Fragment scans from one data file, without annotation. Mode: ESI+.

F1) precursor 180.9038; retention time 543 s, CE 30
moz = 180.904 rel = 999
moz = 181.076 rel = 209
moz = 181.097 rel = 198
moz = 181.133 rel = 244
moz = 181.170 rel = 273

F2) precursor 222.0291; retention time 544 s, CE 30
moz = 86.096 rel = 306
moz = 162.956 rel = 445
moz = 163.123 rel = 364
moz = 176.107 rel = 646
moz = 222.030 rel = 999

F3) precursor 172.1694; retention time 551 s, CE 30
moz = 57.070 rel = 263
moz = 116.053 rel = 146
moz = 172.169 rel = 999

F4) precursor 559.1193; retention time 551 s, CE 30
moz = 229.103 rel = 83
moz = 229.119 rel = 286
moz = 229.140 rel = 346
moz = 229.154 rel = 79
moz = 559.119 rel = 999

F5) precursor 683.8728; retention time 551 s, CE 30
moz = 73.047 rel = 166
moz = 91.057 rel = 176
moz = 143.016 rel = 181
moz = 161.092 rel = 139
moz = 229.126 rel = 999
moz = 229.142 rel = 151
moz = 359.029 rel = 200
moz = 413.307 rel = 277
moz = 582.324 rel = 170

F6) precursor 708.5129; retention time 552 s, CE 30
moz = 184.074 rel = 86
moz = 229.130 rel = 733
moz = 229.136 rel = 425
moz = 229.158 rel = 59
moz = 327.078 rel = 226
moz = 383.140 rel = 282
moz = 439.203 rel = 249
moz = 495.266 rel = 589
moz = 551.328 rel = 422
moz = 607.390 rel = 185
moz = 663.453 rel = 577
moz = 708.508 rel = 999

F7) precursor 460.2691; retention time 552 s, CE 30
moz = 119.085 rel = 969
moz = 229.120 rel = 399
moz = 229.136 rel = 999
moz = 415.210 rel = 614

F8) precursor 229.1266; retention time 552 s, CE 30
moz = 184.169 rel = 193
moz = 229.127 rel = 742
moz = 229.130 rel = 999

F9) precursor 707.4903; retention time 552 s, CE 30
moz = 229.113 rel = 202
moz = 229.123 rel = 439
moz = 229.129 rel = 204
moz = 229.134 rel = 163
moz = 229.138 rel = 343
moz = 229.148 rel = 89
moz = 707.490 rel = 999

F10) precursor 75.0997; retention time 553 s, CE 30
moz = 46.065 rel = 40
moz = 47.068 rel = 50
moz = 75.100 rel = 999

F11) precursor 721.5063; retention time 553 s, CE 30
moz = 229.129 rel = 921
moz = 229.136 rel = 385
moz = 721.505 rel = 999

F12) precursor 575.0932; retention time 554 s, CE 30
moz = 229.111 rel = 103
moz = 229.122 rel = 368
moz = 229.130 rel = 531
moz = 575.093 rel = 999
